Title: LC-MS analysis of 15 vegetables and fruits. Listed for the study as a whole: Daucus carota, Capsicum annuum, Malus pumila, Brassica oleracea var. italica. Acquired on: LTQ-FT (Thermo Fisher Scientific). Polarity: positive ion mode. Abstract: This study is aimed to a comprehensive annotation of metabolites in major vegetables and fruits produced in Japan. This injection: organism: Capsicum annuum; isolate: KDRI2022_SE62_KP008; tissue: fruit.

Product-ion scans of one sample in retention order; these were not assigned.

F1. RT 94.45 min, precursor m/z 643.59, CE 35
335.40 : 100%; 625.24 : 92%; 336.45 : 56%; 583.33 : 36%; 584.15 : 30%; 540.24 : 11%; 593.45 : 10%; 569.30 : 10%; 607.40 : 10%; 371.93 : 8%; 626.31 : 8%; 337.50 : 7%; 611.15 : 7%; 393.16 : 6%

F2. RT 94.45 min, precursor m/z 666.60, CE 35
649.52 : 100%; 287.15 : 52%; 535.21 : 32%; 428.88 : 20%; 650.79 : 20%; 293.19 : 17%; 459.34 : 16%; 407.36 : 14%; 631.27 : 13%; 562.25 : 13%; 618.74 : 9%; 547.32 : 9%; 469.28 : 9%; 381.38 : 9%

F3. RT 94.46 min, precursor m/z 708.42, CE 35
663.34 : 100%; 441.07 : 81%; 662.34 : 16%; 689.80 : 14%; 345.30 : 12%; 607.30 : 11%; 672.50 : 11%; 426.97 : 10%; 649.21 : 9%; 690.74 : 7%; 647.56 : 7%; 673.47 : 5%; 535.32 : 5%; 691.39 : 5%

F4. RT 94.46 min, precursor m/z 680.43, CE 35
399.27 : 100%; 662.33 : 96%; 663.32 : 59%; 645.08 : 39%; 360.31 : 21%; 309.10 : 21%; 631.58 : 21%; 449.42 : 21%; 661.07 : 20%; 403.41 : 19%; 313.03 : 14%; 595.21 : 13%; 397.28 : 13%; 345.29 : 11%

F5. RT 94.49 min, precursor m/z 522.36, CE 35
504.37 : 100%; 183.94 : 36%; 505.32 : 3%

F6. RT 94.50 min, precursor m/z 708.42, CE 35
441.01 : 100%; 663.34 : 74%; 607.33 : 18%; 363.27 : 15%; 672.63 : 15%; 689.55 : 13%; 690.31 : 13%; 345.38 : 8%; 423.15 : 6%; 551.36 : 5%; 673.46 : 5%; 664.37 : 4%; 449.36 : 4%; 427.02 : 3%

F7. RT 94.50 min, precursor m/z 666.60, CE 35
649.47 : 100%; 286.98 : 82%; 535.27 : 62%; 531.14 : 29%; 387.11 : 25%; 607.45 : 24%; 397.06 : 21%; 428.89 : 21%; 632.40 : 21%; 623.40 : 19%; 443.23 : 17%; 593.59 : 16%; 625.40 : 15%; 525.37 : 15%

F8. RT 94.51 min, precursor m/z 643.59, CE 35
335.47 : 100%; 625.30 : 99%; 583.36 : 26%; 626.25 : 21%; 611.19 : 17%; 336.54 : 16%; 615.41 : 15%; 569.35 : 13%; 309.11 : 10%; 450.69 : 9%; 439.98 : 9%; 584.42 : 9%; 567.30 : 8%; 565.42 : 8%

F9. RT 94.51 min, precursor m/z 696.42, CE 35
665.45 : 100%; 664.27 : 97%; 415.07 : 72%; 678.75 : 43%; 608.53 : 10%; 679.47 : 9%; 677.48 : 7%; 417.29 : 7%; 647.44 : 7%; 636.60 : 6%; 289.43 : 6%; 412.34 : 6%; 661.49 : 6%; 309.24 : 6%

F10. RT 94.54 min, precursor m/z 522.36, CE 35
504.40 : 100%; 184.02 : 37%; 491.05 : 2%; 476.93 : 2%

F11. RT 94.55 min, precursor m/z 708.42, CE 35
663.34 : 100%; 441.05 : 86%; 345.34 : 20%; 607.31 : 17%; 690.60 : 14%; 333.17 : 11%; 661.55 : 11%; 237.06 : 10%; 382.17 : 10%; 673.00 : 9%; 363.32 : 9%; 279.39 : 8%; 423.08 : 8%; 689.58 : 7%

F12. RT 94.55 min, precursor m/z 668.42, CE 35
387.23 : 100%; 650.51 : 19%; 649.46 : 13%; 633.22 : 12%; 535.76 : 8%; 288.10 : 8%; 622.37 : 7%; 601.36 : 5%; 435.16 : 5%; 429.04 : 5%; 636.70 : 4%; 619.35 : 4%; 519.62 : 4%; 313.23 : 4%

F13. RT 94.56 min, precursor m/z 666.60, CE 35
286.98 : 100%; 649.54 : 89%; 535.03 : 37%; 417.32 : 21%; 429.04 : 15%; 437.17 : 14%; 636.25 : 13%; 328.99 : 13%; 650.56 : 12%; 492.44 : 11%; 621.09 : 11%; 581.24 : 10%; 288.01 : 10%; 445.14 : 10%

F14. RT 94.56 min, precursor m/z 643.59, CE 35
335.39 : 100%; 625.25 : 66%; 336.40 : 43%; 496.21 : 20%; 429.04 : 17%; 608.30 : 16%; 625.88 : 15%; 567.64 : 14%; 643.69 : 12%; 234.18 : 11%; 575.89 : 11%; 615.30 : 10%; 611.30 : 10%; 222.90 : 10%

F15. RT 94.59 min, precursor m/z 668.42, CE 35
387.06 : 100%; 650.61 : 20%; 649.49 : 17%; 632.93 : 12%; 429.90 : 5%; 605.35 : 4%; 286.88 : 4%; 600.93 : 4%; 625.40 : 4%; 414.51 : 4%; 536.20 : 3%; 538.64 : 3%; 283.34 : 3%; 435.29 : 3%

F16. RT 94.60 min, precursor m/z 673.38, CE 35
409.27 : 100%; 427.34 : 5%; 655.40 : 5%; 287.24 : 5%; 654.45 : 3%; 613.61 : 2%; 615.35 : 2%

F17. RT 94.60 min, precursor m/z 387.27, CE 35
144.91 : 100%; 126.95 : 85%; 243.20 : 81%; 134.96 : 77%; 369.29 : 73%; 321.28 : 62%; 368.64 : 35%; 223.19 : 21%; 225.19 : 20%; 150.84 : 16%; 165.17 : 10%; 351.39 : 9%; 111.04 : 8%; 207.29 : 7%

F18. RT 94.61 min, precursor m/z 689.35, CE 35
671.45 : 100%; 670.45 : 86%; 406.45 : 68%; 656.16 : 56%; 660.49 : 44%; 662.28 : 35%; 469.44 : 33%; 319.25 : 25%; 629.54 : 22%; 343.13 : 21%; 434.25 : 20%; 622.41 : 19%; 653.35 : 18%; 379.39 : 17%

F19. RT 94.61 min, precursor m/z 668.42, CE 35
388.22 : 100%; 387.24 : 49%; 651.54 : 44%; 633.82 : 16%; 650.77 : 10%; 311.47 : 9%; 583.30 : 8%; 637.19 : 8%; 409.34 : 8%; 618.81 : 7%; 560.27 : 7%; 407.48 : 7%; 255.10 : 7%; 520.48 : 6%

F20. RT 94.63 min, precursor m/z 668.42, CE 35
387.14 : 100%; 632.61 : 9%; 649.56 : 5%; 633.31 : 5%; 644.44 : 3%; 243.20 : 3%; 650.54 : 3%; 247.18 : 3%; 369.39 : 2%; 648.80 : 2%

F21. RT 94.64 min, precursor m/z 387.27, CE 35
144.89 : 100%; 126.93 : 76%; 369.29 : 59%; 321.21 : 49%; 243.17 : 49%; 134.92 : 23%; 108.95 : 9%; 225.28 : 9%; 150.88 : 8%; 223.28 : 7%; 368.47 : 7%; 351.36 : 5%; 224.58 : 5%; 303.39 : 5%

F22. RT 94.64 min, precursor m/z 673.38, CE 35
409.25 : 100%; 427.36 : 6%; 287.14 : 3%; 655.35 : 3%; 654.48 : 3%

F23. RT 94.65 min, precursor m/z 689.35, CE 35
671.25 : 100%; 670.44 : 63%; 643.40 : 38%; 531.47 : 28%; 661.55 : 28%; 656.44 : 26%; 432.12 : 24%; 425.23 : 22%; 342.24 : 21%; 652.99 : 20%; 525.43 : 20%; 461.26 : 18%; 430.37 : 17%; 341.14 : 17%

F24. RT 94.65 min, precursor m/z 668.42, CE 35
388.23 : 100%; 387.17 : 86%; 651.32 : 22%; 633.35 : 13%; 619.43 : 12%; 623.44 : 10%; 650.59 : 9%; 609.45 : 8%; 634.28 : 8%; 311.37 : 8%; 608.55 : 7%; 627.09 : 6%; 555.02 : 6%; 283.23 : 6%

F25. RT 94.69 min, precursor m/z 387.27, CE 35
144.92 : 100%; 126.90 : 68%; 369.37 : 56%; 243.21 : 43%; 321.21 : 42%; 225.07 : 15%; 134.89 : 12%; 368.62 : 11%; 108.90 : 8%; 303.28 : 5%; 223.18 : 5%; 150.95 : 5%; 351.28 : 4%; 205.17 : 4%

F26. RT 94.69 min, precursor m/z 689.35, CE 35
670.20 : 100%; 406.26 : 47%; 639.42 : 32%; 653.31 : 31%; 425.12 : 25%; 429.98 : 24%; 656.52 : 24%; 671.19 : 24%; 672.12 : 20%; 625.12 : 19%; 643.35 : 18%; 567.06 : 18%; 501.21 : 15%; 565.13 : 15%

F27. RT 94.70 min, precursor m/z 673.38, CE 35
409.25 : 100%; 427.36 : 7%; 287.15 : 6%

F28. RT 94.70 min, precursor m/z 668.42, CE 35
388.24 : 100%; 387.05 : 45%; 651.39 : 23%; 634.02 : 21%; 650.41 : 13%; 595.35 : 10%; 359.14 : 8%; 407.34 : 8%; 418.51 : 7%; 576.20 : 6%; 523.84 : 6%; 263.46 : 5%; 493.38 : 5%; 613.38 : 5%

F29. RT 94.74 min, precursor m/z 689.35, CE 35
672.42 : 100%; 425.24 : 65%; 671.49 : 61%; 431.98 : 52%; 375.27 : 51%; 645.50 : 47%; 450.39 : 42%; 662.59 : 40%; 654.55 : 40%; 563.79 : 36%; 661.57 : 35%; 632.41 : 32%; 435.23 : 30%; 543.72 : 29%

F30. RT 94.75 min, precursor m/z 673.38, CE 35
409.30 : 100%; 410.31 : 29%; 287.11 : 7%; 427.34 : 6%; 428.36 : 2%

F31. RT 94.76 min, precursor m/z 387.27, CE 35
144.85 : 100%; 370.20 : 100%; 126.90 : 65%; 322.32 : 52%; 145.91 : 42%; 127.94 : 36%; 244.22 : 35%; 225.58 : 20%; 243.25 : 17%; 321.56 : 16%; 352.15 : 11%; 371.18 : 11%; 134.91 : 11%; 135.89 : 10%

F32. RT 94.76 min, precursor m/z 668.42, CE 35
388.22 : 100%; 387.16 : 72%; 389.21 : 54%; 634.99 : 41%; 651.47 : 30%; 582.27 : 29%; 602.82 : 26%; 652.40 : 22%; 370.83 : 17%; 639.35 : 15%; 596.13 : 15%; 594.96 : 14%; 416.00 : 13%; 538.18 : 13%

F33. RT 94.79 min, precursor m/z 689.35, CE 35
672.47 : 100%; 671.28 : 48%; 303.26 : 30%; 689.73 : 19%; 425.19 : 18%; 629.73 : 17%; 235.20 : 17%; 224.86 : 16%; 673.48 : 15%; 531.39 : 15%; 351.19 : 14%; 354.37 : 12%; 358.26 : 12%; 661.65 : 12%

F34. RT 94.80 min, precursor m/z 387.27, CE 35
144.93 : 100%; 126.84 : 79%; 370.23 : 78%; 322.19 : 65%; 127.99 : 51%; 146.02 : 51%; 244.24 : 44%; 243.15 : 23%; 371.12 : 15%; 352.40 : 14%; 224.33 : 14%; 226.09 : 13%; 351.72 : 10%; 135.79 : 10%

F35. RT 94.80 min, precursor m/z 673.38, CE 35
409.28 : 100%; 410.37 : 28%; 427.26 : 5%; 287.15 : 5%

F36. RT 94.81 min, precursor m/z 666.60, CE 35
610.40 : 100%; 287.10 : 65%; 648.29 : 50%; 535.13 : 48%; 553.31 : 38%; 554.22 : 35%; 620.37 : 32%; 314.23 : 29%; 599.23 : 26%; 609.71 : 23%; 608.52 : 22%; 657.50 : 20%; 356.34 : 18%; 642.66 : 18%

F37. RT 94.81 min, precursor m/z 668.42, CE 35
387.17 : 100%; 389.27 : 80%; 477.58 : 60%; 388.29 : 50%; 585.47 : 31%; 538.42 : 22%; 345.31 : 21%; 579.52 : 19%; 651.78 : 17%; 635.15 : 17%; 597.67 : 12%; 588.48 : 10%; 433.01 : 10%; 515.64 : 10%

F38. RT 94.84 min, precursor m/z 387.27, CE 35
144.91 : 100%; 370.25 : 75%; 126.84 : 51%; 322.34 : 43%; 244.23 : 33%; 145.91 : 32%; 127.87 : 30%; 243.09 : 12%; 321.69 : 12%; 304.30 : 10%; 226.12 : 10%; 352.27 : 9%; 135.94 : 9%; 208.03 : 7%

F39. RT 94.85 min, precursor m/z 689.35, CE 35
672.68 : 100%; 689.32 : 53%; 360.08 : 43%; 644.28 : 35%; 671.51 : 35%; 407.53 : 33%; 319.29 : 32%; 477.39 : 29%; 425.11 : 29%; 653.24 : 26%; 632.13 : 24%; 640.42 : 24%; 434.29 : 23%; 463.36 : 22%

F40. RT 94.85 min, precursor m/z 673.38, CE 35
409.26 : 100%; 410.39 : 30%; 427.33 : 6%; 287.11 : 5%

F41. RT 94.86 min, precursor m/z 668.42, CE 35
388.25 : 100%; 538.35 : 97%; 389.30 : 84%; 652.11 : 70%; 387.11 : 55%; 477.67 : 28%; 638.66 : 27%; 345.99 : 19%; 617.51 : 18%; 261.08 : 17%; 340.23 : 14%; 585.21 : 12%; 614.40 : 12%; 419.44 : 12%

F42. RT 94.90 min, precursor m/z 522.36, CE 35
504.36 : 100%; 183.96 : 32%

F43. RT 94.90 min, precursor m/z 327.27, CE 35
310.33 : 100%; 309.72 : 12%; 250.19 : 8%; 228.11 : 7%; 282.23 : 6%; 214.05 : 6%; 292.25 : 5%; 129.93 : 4%; 142.95 : 3%; 249.39 : 3%; 300.28 : 3%; 128.96 : 2%; 154.99 : 2%; 110.93 : 2%

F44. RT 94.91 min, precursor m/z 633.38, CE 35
615.34 : 100%; 387.07 : 29%; 471.15 : 21%; 559.05 : 17%; 587.32 : 17%; 247.06 : 14%; 517.30 : 13%; 492.53 : 10%; 603.78 : 9%; 572.58 : 9%; 633.62 : 8%; 465.39 : 8%; 294.35 : 8%; 377.14 : 7%

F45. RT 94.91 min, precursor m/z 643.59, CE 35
335.42 : 100%; 625.37 : 54%; 336.41 : 26%; 583.45 : 22%; 601.49 : 7%; 308.53 : 7%; 309.34 : 6%; 615.52 : 6%; 565.20 : 6%; 551.22 : 5%; 545.64 : 5%; 512.83 : 5%; 337.53 : 5%; 593.63 : 5%

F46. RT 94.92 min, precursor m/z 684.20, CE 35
429.07 : 100%; 340.95 : 43%; 355.05 : 15%; 267.00 : 6%; 325.11 : 5%; 388.04 : 4%; 358.73 : 4%; 387.24 : 3%; 666.23 : 3%; 220.98 : 3%; 625.71 : 3%; 489.01 : 3%; 281.11 : 3%; 665.36 : 3%

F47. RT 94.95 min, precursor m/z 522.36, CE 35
504.37 : 100%; 183.98 : 33%

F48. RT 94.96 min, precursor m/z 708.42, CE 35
663.34 : 100%; 441.12 : 48%; 607.28 : 24%; 672.80 : 13%; 689.79 : 11%; 345.32 : 8%; 690.69 : 6%; 342.05 : 5%; 423.18 : 5%; 560.34 : 4%; 237.06 : 4%; 363.19 : 4%; 327.16 : 4%; 235.64 : 4%

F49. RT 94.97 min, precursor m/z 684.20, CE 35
429.02 : 100%; 341.05 : 56%; 355.04 : 18%; 625.38 : 6%; 324.98 : 5%; 281.10 : 5%; 445.02 : 4%; 665.32 : 4%; 387.11 : 4%; 488.98 : 4%; 358.68 : 3%; 266.97 : 3%; 666.27 : 3%; 388.18 : 3%

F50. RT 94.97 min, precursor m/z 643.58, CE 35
335.43 : 100%; 625.53 : 36%; 581.97 : 17%; 336.37 : 13%; 608.95 : 11%; 309.13 : 9%; 345.24 : 8%; 390.28 : 7%; 432.29 : 6%; 327.26 : 6%; 583.31 : 5%; 496.34 : 5%; 337.26 : 5%; 441.45 : 5%

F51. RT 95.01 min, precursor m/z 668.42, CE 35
387.13 : 100%; 633.09 : 6%; 650.62 : 3%; 649.55 : 3%; 247.01 : 2%

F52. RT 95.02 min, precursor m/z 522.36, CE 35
504.39 : 100%; 183.93 : 25%

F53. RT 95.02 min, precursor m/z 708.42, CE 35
663.35 : 100%; 441.04 : 53%; 607.37 : 13%; 689.54 : 13%; 672.92 : 11%; 690.56 : 10%; 363.46 : 9%; 345.21 : 7%; 661.98 : 6%; 647.77 : 4%; 232.96 : 4%; 196.93 : 3%; 453.33 : 3%; 664.72 : 3%

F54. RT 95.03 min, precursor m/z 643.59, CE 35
335.31 : 100%; 336.46 : 54%; 625.24 : 40%; 583.56 : 15%; 626.25 : 14%; 597.53 : 10%; 392.46 : 9%; 611.56 : 8%; 569.28 : 8%; 599.63 : 7%; 448.27 : 6%; 487.37 : 6%; 371.01 : 6%; 421.10 : 6%

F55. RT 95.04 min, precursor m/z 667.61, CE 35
287.08 : 100%; 649.47 : 99%; 535.04 : 68%; 439.37 : 24%; 429.05 : 23%; 547.14 : 19%; 621.09 : 18%; 341.15 : 18%; 631.38 : 17%; 397.41 : 15%; 329.15 : 14%; 389.25 : 13%; 355.33 : 13%; 577.46 : 13%

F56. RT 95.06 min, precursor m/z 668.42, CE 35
387.13 : 100%; 633.13 : 5%; 649.50 : 5%; 650.37 : 4%; 247.05 : 3%; 369.18 : 2%

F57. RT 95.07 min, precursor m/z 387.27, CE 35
144.87 : 100%; 126.85 : 68%; 369.29 : 47%; 321.16 : 45%; 243.12 : 44%; 134.93 : 28%; 368.68 : 17%; 225.15 : 14%; 351.21 : 11%; 150.95 : 8%; 303.30 : 6%; 206.88 : 5%; 223.20 : 5%; 111.03 : 5%

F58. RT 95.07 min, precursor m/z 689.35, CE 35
671.45 : 100%; 670.57 : 56%; 406.49 : 47%; 653.44 : 42%; 355.21 : 41%; 425.14 : 38%; 656.89 : 35%; 431.55 : 34%; 433.13 : 33%; 615.36 : 31%; 445.49 : 30%; 291.43 : 28%; 656.02 : 24%; 595.53 : 24%

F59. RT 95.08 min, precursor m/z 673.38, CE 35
409.29 : 100%; 427.32 : 6%; 287.07 : 5%; 655.34 : 2%

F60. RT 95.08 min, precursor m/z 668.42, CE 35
387.25 : 100%; 388.20 : 83%; 651.18 : 26%; 633.40 : 11%; 651.92 : 7%; 312.36 : 7%; 285.12 : 7%; 650.01 : 7%; 313.14 : 6%; 623.55 : 6%; 668.66 : 6%; 465.11 : 6%; 287.09 : 5%; 247.11 : 5%

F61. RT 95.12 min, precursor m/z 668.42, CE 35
387.18 : 100%; 632.96 : 15%; 649.50 : 11%; 650.58 : 6%; 369.19 : 5%; 246.96 : 4%; 351.28 : 3%; 421.53 : 2%; 283.32 : 2%; 652.46 : 2%; 281.86 : 2%

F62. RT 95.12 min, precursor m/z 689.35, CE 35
670.67 : 100%; 671.54 : 71%; 406.42 : 58%; 657.24 : 52%; 432.09 : 36%; 629.47 : 19%; 656.27 : 19%; 583.40 : 19%; 357.02 : 17%; 672.23 : 16%; 625.75 : 16%; 567.55 : 15%; 473.69 : 15%; 212.97 : 15%

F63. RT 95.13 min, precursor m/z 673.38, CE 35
409.37 : 100%; 427.38 : 8%; 287.05 : 5%; 655.50 : 4%; 654.63 : 2%

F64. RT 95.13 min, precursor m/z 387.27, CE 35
144.89 : 100%; 126.90 : 69%; 369.14 : 62%; 243.22 : 44%; 321.29 : 37%; 134.97 : 34%; 225.12 : 18%; 150.92 : 14%; 255.15 : 6%; 223.10 : 5%; 279.48 : 5%; 303.34 : 5%; 207.13 : 4%; 351.16 : 4%

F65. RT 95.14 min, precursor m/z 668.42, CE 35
388.35 : 100%; 387.47 : 72%; 651.52 : 29%; 650.63 : 24%; 637.44 : 20%; 615.25 : 17%; 625.49 : 15%; 479.00 : 14%; 581.48 : 11%; 459.55 : 10%; 638.09 : 10%; 640.94 : 10%; 448.56 : 10%; 624.34 : 9%

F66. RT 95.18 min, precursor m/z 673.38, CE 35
409.26 : 100%; 655.51 : 7%; 287.05 : 7%; 427.08 : 5%; 654.44 : 5%; 615.58 : 4%; 613.26 : 3%; 640.35 : 3%

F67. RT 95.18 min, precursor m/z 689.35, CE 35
671.07 : 100%; 433.93 : 15%; 639.30 : 14%; 638.58 : 14%; 406.55 : 14%; 288.03 : 12%; 429.47 : 12%; 345.80 : 12%; 344.00 : 11%; 455.26 : 11%; 573.20 : 11%; 635.24 : 10%; 336.91 : 10%; 433.25 : 10%

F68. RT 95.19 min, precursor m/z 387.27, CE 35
369.30 : 100%; 126.83 : 95%; 144.88 : 84%; 134.88 : 59%; 321.17 : 42%; 243.15 : 33%; 150.90 : 18%; 368.45 : 14%; 132.99 : 14%; 136.89 : 13%; 303.22 : 11%; 351.17 : 11%; 118.86 : 8%; 284.99 : 8%

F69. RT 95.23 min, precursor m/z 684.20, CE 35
429.00 : 100%; 340.97 : 44%; 355.12 : 16%; 325.01 : 8%; 358.65 : 7%; 267.03 : 6%; 665.49 : 5%; 625.52 : 4%; 206.99 : 3%; 221.06 : 3%; 609.22 : 3%; 642.56 : 2%; 280.89 : 2%; 488.92 : 2%

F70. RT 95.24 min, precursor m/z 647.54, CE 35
573.57 : 100%; 629.51 : 96%; 369.04 : 67%; 591.28 : 33%; 261.09 : 32%; 351.32 : 26%; 321.31 : 24%; 243.18 : 24%; 562.52 : 20%; 517.47 : 19%; 317.36 : 17%; 395.17 : 17%; 499.53 : 17%; 571.44 : 16%

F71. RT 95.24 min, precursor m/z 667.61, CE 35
649.32 : 100%; 287.19 : 90%; 429.11 : 38%; 535.21 : 35%; 445.23 : 26%; 631.02 : 22%; 581.22 : 20%; 449.38 : 19%; 649.94 : 19%; 551.31 : 17%; 531.98 : 13%; 342.44 : 12%; 562.47 : 11%; 335.03 : 10%

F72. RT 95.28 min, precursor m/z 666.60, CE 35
287.02 : 100%; 648.52 : 94%; 609.88 : 78%; 649.36 : 47%; 620.29 : 42%; 610.56 : 40%; 444.72 : 33%; 346.30 : 29%; 630.43 : 29%; 621.30 : 27%; 476.54 : 26%; 254.98 : 25%; 647.64 : 25%; 592.43 : 24%

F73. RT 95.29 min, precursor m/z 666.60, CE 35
287.15 : 100%; 649.43 : 82%; 535.12 : 52%; 354.92 : 21%; 309.54 : 19%; 621.21 : 17%; 623.63 : 17%; 547.53 : 14%; 605.09 : 13%; 650.63 : 13%; 536.16 : 12%; 493.39 : 12%; 581.33 : 12%; 449.17 : 10%

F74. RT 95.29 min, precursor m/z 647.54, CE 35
573.53 : 100%; 629.34 : 70%; 591.45 : 40%; 243.19 : 18%; 367.16 : 17%; 261.34 : 15%; 611.63 : 13%; 600.86 : 13%; 369.01 : 13%; 359.32 : 10%; 589.65 : 9%; 457.30 : 8%; 309.43 : 8%; 350.76 : 8%

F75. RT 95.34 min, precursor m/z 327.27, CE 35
310.16 : 100%; 282.12 : 8%; 214.08 : 6%; 250.26 : 6%; 228.12 : 5%; 292.06 : 5%; 213.17 : 4%; 128.93 : 3%; 156.00 : 3%; 249.19 : 3%; 142.90 : 2%; 129.93 : 2%

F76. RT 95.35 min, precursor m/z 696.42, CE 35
664.29 : 100%; 415.04 : 68%; 665.36 : 56%; 660.93 : 14%; 678.45 : 13%; 636.38 : 11%; 246.93 : 9%; 677.55 : 8%; 629.37 : 6%; 646.44 : 6%; 439.20 : 6%; 687.61 : 5%; 387.43 : 5%; 608.53 : 5%

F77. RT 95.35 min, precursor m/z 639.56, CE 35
389.32 : 100%; 621.36 : 97%; 622.34 : 92%; 387.22 : 47%; 406.93 : 46%; 611.54 : 31%; 388.69 : 27%; 249.30 : 24%; 371.15 : 19%; 553.21 : 17%; 579.18 : 17%; 369.25 : 16%; 406.26 : 15%; 219.14 : 13%

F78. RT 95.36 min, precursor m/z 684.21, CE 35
430.05 : 100%; 428.99 : 71%; 340.99 : 50%; 341.98 : 32%; 356.13 : 17%; 355.18 : 16%; 625.38 : 10%; 358.63 : 10%; 666.55 : 9%; 267.04 : 9%; 642.96 : 9%; 667.52 : 7%; 325.91 : 6%; 324.90 : 6%

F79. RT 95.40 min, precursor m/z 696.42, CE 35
664.32 : 100%; 414.98 : 94%; 665.37 : 32%; 677.85 : 11%; 678.62 : 9%; 608.39 : 9%; 659.83 : 7%; 650.15 : 6%; 309.22 : 5%; 661.03 : 5%; 247.08 : 5%; 609.47 : 4%; 229.38 : 4%; 647.79 : 4%

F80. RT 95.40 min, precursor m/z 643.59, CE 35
335.36 : 100%; 336.44 : 58%; 625.74 : 21%; 625.13 : 17%; 567.72 : 12%; 569.30 : 7%; 295.38 : 6%; 389.14 : 6%; 571.32 : 5%; 303.31 : 5%; 281.27 : 4%; 543.46 : 4%; 262.34 : 4%; 481.23 : 4%

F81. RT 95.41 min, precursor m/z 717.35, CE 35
699.16 : 100%; 698.38 : 67%; 680.88 : 27%; 355.13 : 24%; 238.85 : 22%; 670.30 : 21%; 690.13 : 20%; 700.43 : 20%; 444.97 : 18%; 429.01 : 16%; 681.48 : 16%; 492.35 : 15%; 381.05 : 15%; 348.90 : 14%

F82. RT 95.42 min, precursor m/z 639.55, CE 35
621.31 : 100%; 389.27 : 69%; 406.47 : 39%; 622.37 : 27%; 387.19 : 25%; 371.33 : 23%; 369.28 : 21%; 611.50 : 18%; 603.49 : 17%; 579.41 : 16%; 407.21 : 14%; 607.32 : 10%; 597.23 : 9%; 553.48 : 8%

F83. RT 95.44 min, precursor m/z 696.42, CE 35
664.26 : 100%; 415.01 : 62%; 665.39 : 28%; 660.91 : 10%; 555.63 : 5%; 678.89 : 5%; 608.20 : 5%; 677.22 : 4%; 393.31 : 4%; 653.46 : 4%; 609.07 : 4%; 337.09 : 4%; 396.96 : 3%; 643.18 : 3%

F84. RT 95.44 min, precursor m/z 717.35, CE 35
699.36 : 100%; 670.09 : 44%; 492.42 : 38%; 698.28 : 31%; 655.51 : 29%; 491.16 : 17%; 533.19 : 17%; 595.38 : 15%; 703.90 : 14%; 660.04 : 14%; 672.87 : 13%; 225.00 : 11%; 420.38 : 11%; 521.09 : 10%

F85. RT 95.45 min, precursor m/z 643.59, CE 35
335.35 : 100%; 336.37 : 34%; 625.22 : 16%; 625.98 : 12%; 608.45 : 11%; 337.41 : 8%; 585.85 : 7%; 308.43 : 7%; 313.31 : 6%; 607.46 : 6%; 445.22 : 5%; 594.45 : 5%; 610.61 : 5%; 309.29 : 5%

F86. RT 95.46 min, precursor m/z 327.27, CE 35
310.18 : 100%; 214.12 : 6%; 250.17 : 5%; 282.29 : 5%; 292.23 : 4%; 228.16 : 4%; 129.13 : 4%; 129.98 : 2%; 154.98 : 2%; 213.12 : 2%; 300.26 : 2%; 143.98 : 2%; 142.92 : 2%

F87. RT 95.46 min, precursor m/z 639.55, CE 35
621.47 : 100%; 389.18 : 64%; 622.48 : 44%; 406.97 : 42%; 387.20 : 27%; 611.64 : 21%; 371.32 : 14%; 205.00 : 14%; 368.97 : 12%; 593.26 : 10%; 580.58 : 9%; 565.34 : 8%; 311.18 : 7%; 607.21 : 6%

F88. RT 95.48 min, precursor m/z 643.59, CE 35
335.37 : 100%; 336.42 : 47%; 625.15 : 26%; 626.09 : 24%; 607.54 : 9%; 599.69 : 8%; 573.08 : 7%; 585.74 : 7%; 583.36 : 7%; 337.48 : 7%; 333.35 : 6%; 451.19 : 6%; 308.25 : 5%; 433.05 : 5%

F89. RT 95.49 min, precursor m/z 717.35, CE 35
699.52 : 100%; 698.60 : 35%; 643.56 : 34%; 492.30 : 33%; 375.22 : 30%; 587.79 : 27%; 682.04 : 27%; 434.24 : 26%; 657.67 : 24%; 680.22 : 24%; 497.57 : 23%; 671.10 : 23%; 479.43 : 20%; 315.10 : 20%

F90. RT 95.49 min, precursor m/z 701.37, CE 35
455.25 : 100%; 437.32 : 47%; 489.35 : 7%; 456.37 : 7%; 438.36 : 6%; 683.47 : 6%; 682.20 : 5%; 335.22 : 4%; 377.30 : 4%; 365.40 : 3%; 507.31 : 3%; 287.19 : 3%; 490.34 : 2%; 627.22 : 2%

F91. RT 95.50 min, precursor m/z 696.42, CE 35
416.05 : 100%; 415.03 : 93%; 679.03 : 52%; 665.36 : 36%; 679.95 : 29%; 661.45 : 21%; 653.60 : 18%; 647.30 : 17%; 609.35 : 15%; 551.29 : 15%; 307.66 : 15%; 493.32 : 14%; 567.33 : 14%; 660.48 : 13%
